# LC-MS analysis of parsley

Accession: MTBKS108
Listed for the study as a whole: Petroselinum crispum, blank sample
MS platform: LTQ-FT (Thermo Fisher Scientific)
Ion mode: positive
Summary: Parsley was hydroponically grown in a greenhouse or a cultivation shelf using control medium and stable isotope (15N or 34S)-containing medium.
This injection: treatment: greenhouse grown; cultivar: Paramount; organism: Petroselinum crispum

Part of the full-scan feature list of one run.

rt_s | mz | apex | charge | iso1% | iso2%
840 | 736.2064 | 4.5e4 | - | - | -
840 | 630.1805 | 4.4e4 | - | - | -
840 | 177.0390 | 4.2e4 | - | - | -
840 | 751.7724 | 4.0e4 | - | - | -
840 | 315.7443 | 3.8e4 | - | - | -
840 | 1118.8723 | 3.7e4 | - | - | -
840 | 516.2325 | 3.6e4 | - | - | -
840 | 390.1388 | 3.5e4 | - | - | -
840 | 560.7591 | 3.4e4 | - | - | -
840 | 526.2468 | 3.4e4 | - | - | -
840 | 750.9881 | 3.3e4 | - | - | -
842 | 480.4795 | 1.3e5 | - | - | -
842 | 356.1547 | 8.4e4 | 3 | 75 | -
842 | 314.1442 | 6.7e4 | - | - | -
842 | 356.1182 | 5.7e4 | - | - | -
842 | 339.0918 | 5.7e4 | - | - | -
842 | 320.0909 | 3.9e4 | - | - | -
842 | 256.1290 | 3.9e4 | - | - | -
842 | 284.0974 | 3.9e4 | - | - | -
842 | 307.0830 | 3.7e4 | - | - | -
842 | 177.0390 | 3.2e4 | - | - | -
843 | 460.2020 | 9.5e4 | - | - | -
843 | 650.2061 | 6.3e4 | 1 | 31 | -
843 | 552.5312 | 5.2e4 | - | - | -
843 | 442.0286 | 4.6e4 | - | - | -
843 | 307.0787 | 3.4e4 | - | - | -
843 | 335.0734 | 3.4e4 | - | - | -
843 | 334.8718 | 3.3e4 | - | - | -
843 | 286.1493 | 2.9e4 | - | - | -
845 | 581.6101 | 1.1e5 | - | - | -
845 | 183.0860 | 1.1e5 | - | - | -
845 | 526.2201 | 1.0e5 | - | - | -
845 | 339.0924 | 5.1e4 | - | - | -
849 | 613.8971 | 4.6e4 | - | - | -
849 | 552.5100 | 3.6e4 | - | - | -
849 | 251.0695 | 2.8e4 | - | - | -
849 | 229.1544 | 2.8e4 | - | - | -
850 | 237.0604 | 1.3e5 | - | - | -
850 | 581.5868 | 6.7e4 | - | - | -
850 | 526.1953 | 5.9e4 | - | - | -
